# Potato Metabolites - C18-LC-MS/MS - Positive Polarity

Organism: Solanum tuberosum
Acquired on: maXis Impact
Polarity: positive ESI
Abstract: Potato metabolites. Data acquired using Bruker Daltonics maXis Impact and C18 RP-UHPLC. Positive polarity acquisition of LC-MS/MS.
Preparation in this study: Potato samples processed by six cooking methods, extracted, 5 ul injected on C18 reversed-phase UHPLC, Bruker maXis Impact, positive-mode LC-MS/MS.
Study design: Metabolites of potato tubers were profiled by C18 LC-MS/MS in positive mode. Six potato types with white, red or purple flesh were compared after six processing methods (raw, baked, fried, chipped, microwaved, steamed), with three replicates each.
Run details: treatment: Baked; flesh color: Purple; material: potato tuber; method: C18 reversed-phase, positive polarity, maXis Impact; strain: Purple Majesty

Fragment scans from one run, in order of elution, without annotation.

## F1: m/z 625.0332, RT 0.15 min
over 60%: 622.028 | 25 to 60%: 623.031 | 5 to 25%: 540.006,477.988 | up to 5%: 558.015,541.009,475.991,393.970,331.952

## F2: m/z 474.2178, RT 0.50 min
over 60%: 132.101 | 25 to 60%: 86.098 | 5 to 25%: 284.090,261.164,212.111,200.075,175.118,157.035,133.109,133.063,129.099,127.093,127.072,115.091,101.029,97.029,87.099 | up to 5%: 346.125,318.234,285.097,281.183,276.022,273.087,266.085,257.176,248.175,241.100,215.046,184.009,181.059,163.047,158.101,147.120,133.031,132.141,116.068

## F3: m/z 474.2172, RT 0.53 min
over 60%: 132.102 | 25 to 60%: 238.071,86.099 | 5 to 25%: 346.098,285.103,275.098,274.090,258.125,257.082,256.079,240.105,239.075,231.064,230.066,227.077,226.070,212.106,211.113,210.080,192.063,182.082,169.109,165.054,136.075,133.105,133.059,130.051,124.994,119.050,109.029,101.127,97.029,87.051 | up to 5%: 147.048,123.043,52.903

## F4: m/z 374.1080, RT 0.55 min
over 60%: 165.055,136.076 | 25 to 60%: 182.081,123.044 | 5 to 25%: 183.084,166.057,147.043,137.078,119.049 | up to 5%: 148.049,91.056

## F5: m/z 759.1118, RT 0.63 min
over 60%: 622.028 | 25 to 60%: 121.065 | 5 to 25%: 623.030,138.091 | up to 5%: 540.005,122.068

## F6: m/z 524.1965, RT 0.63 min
over 60%: 182.081,165.054,136.075 | 25 to 60%: 147.044 | 5 to 25%: 184.088,183.083,166.056,137.077,123.043,119.051 | up to 5%: 269.160,230.080,166.110,156.080,148.044,133.114,129.102,120.050,91.054

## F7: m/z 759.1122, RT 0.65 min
over 60%: 622.028 | 25 to 60%: 121.065 | 5 to 25%: 623.029,138.091 | up to 5%: 540.008,182.081

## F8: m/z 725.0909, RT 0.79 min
over 60%: 622.027 | 25 to 60%: 104.071 | 5 to 25%: 623.033,540.016,87.046,86.061 | up to 5%: 624.037,477.988,473.156,330.056,105.076

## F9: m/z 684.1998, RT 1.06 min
over 60%: 339.154,322.129,160.076 | 25 to 60%: 622.028,177.102,152.056 | 5 to 25%: 477.981,346.057,340.158,324.132,323.131,310.137,161.078 | up to 5%: 624.036,623.029,540.004,341.159,319.107,178.104,145.049

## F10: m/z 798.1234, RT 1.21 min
over 60%: 160.076 | 5 to 25%: 622.026,178.104,177.102,161.079 | up to 5%: 623.029

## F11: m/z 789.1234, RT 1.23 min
over 60%: 622.028,151.075 | 5 to 25%: 623.031,168.102,152.079 | up to 5%: 624.041,540.003

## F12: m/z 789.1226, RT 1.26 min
over 60%: 622.027,151.075 | 5 to 25%: 623.029,168.101,152.078 | up to 5%: 540.006,169.105

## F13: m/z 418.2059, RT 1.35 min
over 60%: 120.081 | 25 to 60%: 166.086 | 5 to 25%: 149.059,131.051,121.084 | up to 5%: 167.089,107.052,103.053

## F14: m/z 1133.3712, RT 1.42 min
over 60%: 284.098,152.057 | 5 to 25%: 567.189,285.101 | up to 5%: 153.058

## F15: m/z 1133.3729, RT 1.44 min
over 60%: 284.098,152.056 | 5 to 25%: 567.189,285.101,153.057

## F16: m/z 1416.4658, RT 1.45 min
over 60%: 284.098 | 25 to 60%: 567.190,152.056 | 5 to 25%: 568.189,285.101 | up to 5%: 286.100,153.057

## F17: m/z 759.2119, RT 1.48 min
over 60%: 152.056 | 25 to 60%: 622.026 | 5 to 25%: 284.101,153.059,121.068 | up to 5%: 739.977,728.815,706.095,624.125,623.087,614.091,553.109,482.199,476.111,474.095,434.123,379.009,371.977,362.206,356.113,344.030,328.164,325.113,288.066,273.047,252.107,201.013,197.960,186.969,186.122,163.041,153.965,151.141,146.030,135.068,135.041

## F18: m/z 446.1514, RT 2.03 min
over 60%: 152.057 | 25 to 60%: 220.061 | 5 to 25%: 433.258,329.942,318.177,311.067,286.082,283.091,268.063,266.066,255.000,253.110,247.098,240.033,239.005,231.043,229.118,217.139,202.966,182.024,171.147,167.097,158.098,154.074,154.047,153.056,153.020,147.074,136.079,135.028,130.046,129.100,127.973,114.054,109.021,85.033

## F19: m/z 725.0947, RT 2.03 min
over 60%: 622.027,104.070 | 25 to 60%: 87.046 | 5 to 25%: 680.209,623.028,590.958,558.021,555.132,540.008,498.090,413.994,409.047,356.106,283.126,279.016,271.037,211.001,157.130,157.020,156.075,127.036 | up to 5%: 626.706,626.516,626.103,558.999,475.989,427.023,399.000,390.090,365.111,360.947,353.050,350.113,269.938,163.034,147.077

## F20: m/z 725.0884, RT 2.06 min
over 60%: 622.025 | 25 to 60%: 104.071 | 5 to 25%: 623.033,428.088,163.039,127.032,87.042 | up to 5%: 702.007,680.197,675.944,657.482,644.017,635.076,626.685,626.073,622.179,617.234,606.311,566.039,521.060,519.097,447.170,417.698,415.099,414.045,412.153,333.117,304.145,256.083,245.124,221.775,185.098,177.048,174.974,136.078,111.034

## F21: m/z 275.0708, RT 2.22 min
over 60%: 112.051 | 5 to 25%: 113.051,97.030,95.024 | up to 5%: 94.040

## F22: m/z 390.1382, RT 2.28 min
over 60%: 163.038 | 5 to 25%: 219.150,181.048,165.038,164.043,149.022,145.027,139.038,111.047 | up to 5%: 376.169,322.188,311.165,309.141,299.138,272.072,270.074,244.060,203.079,186.043,173.973,165.125,155.080,147.115,146.044,141.042,138.047,135.046,130.085,129.107,129.063,120.081,119.052,113.023,112.957,90.043,84.099

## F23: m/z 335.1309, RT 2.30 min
over 60%: 335.129 | 5 to 25%: 239.165,238.016,224.102,217.007,213.018,204.129,197.044,173.080,149.070,142.031,136.083,130.069,120.058,112.049,109.083,95.025 | up to 5%: 333.182,307.668,262.905,231.158,226.945,207.970,199.025,196.968,196.107,181.997,180.092,168.990,162.015,153.071,139.044,136.060,125.959,125.068,112.113

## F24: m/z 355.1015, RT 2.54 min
over 60%: 163.038 | 25 to 60%: 145.029,135.044 | 5 to 25%: 253.126,196.093,164.041,146.030,145.106,139.037,136.963,123.041,115.088,110.072,93.034,84.081 | up to 5%: 349.227,306.093,298.152,213.126,212.059,174.055,165.045,163.084,140.959,137.107,132.960,130.044,129.098,128.051,124.082,118.042,117.035,111.045,98.973,84.046,55.975

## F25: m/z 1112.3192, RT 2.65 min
over 60%: 167.033 | 25 to 60%: 308.090 | 5 to 25%: 967.303,966.276,804.257,676.063,616.202,497.126,470.154,454.150,453.144,444.104,397.222,336.081,335.123,335.076,329.086,317.068,316.088,315.103,315.068,313.088,311.075,310.090,309.093,238.031,233.053,194.085,189.035,185.045,179.082,179.046,169.044,168.032,97.032,81.049

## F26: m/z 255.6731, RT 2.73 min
over 60%: 110.071 | 25 to 60%: 156.077 | 5 to 25%: 251.148,178.134,129.104,122.073,111.075,84.082,83.065 | up to 5%: 223.151,210.083,179.141,166.056,165.107,157.078,140.976,139.049,112.086,102.989,95.102,93.044,86.098,85.093,82.055

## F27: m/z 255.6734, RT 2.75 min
over 60%: 110.072 | 25 to 60%: 156.077 | 5 to 25%: 129.100,111.074,86.098,84.082 | up to 5%: 223.156,210.089,209.168,196.179,178.135,166.055,147.060,141.101,136.081,111.054,95.057,93.047,82.057

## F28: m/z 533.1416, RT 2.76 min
over 60%: 163.039,162.021 | 25 to 60%: 179.048 | 5 to 25%: 180.051,164.040,146.066,146.027,145.027,144.011,133.060,116.015,111.047,86.995 | up to 5%: 387.236,353.002,315.212,315.111,312.155,299.141,287.144,258.024,252.068,247.158,228.133,217.070,216.114,184.073,173.057,159.080,151.051,139.036,136.049,132.081,102.056,93.033,76.023

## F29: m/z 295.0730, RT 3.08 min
over 60%: 152.056,112.051 | 25 to 60%: 135.030,120.078 | 5 to 25%: 276.138,223.132,215.131,197.030,166.084,153.061,153.043,121.085,113.053,110.031,97.027,95.023,94.042,84.047 | up to 5%: 281.093,257.262,244.984,205.121,192.071,188.063,186.091,186.075,182.032,152.096,151.058,150.065,149.073,137.035,134.097,112.144,111.962,83.059

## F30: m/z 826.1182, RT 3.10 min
over 60%: 622.028 | 25 to 60%: 188.071 | 5 to 25%: 623.030,205.097,189.074
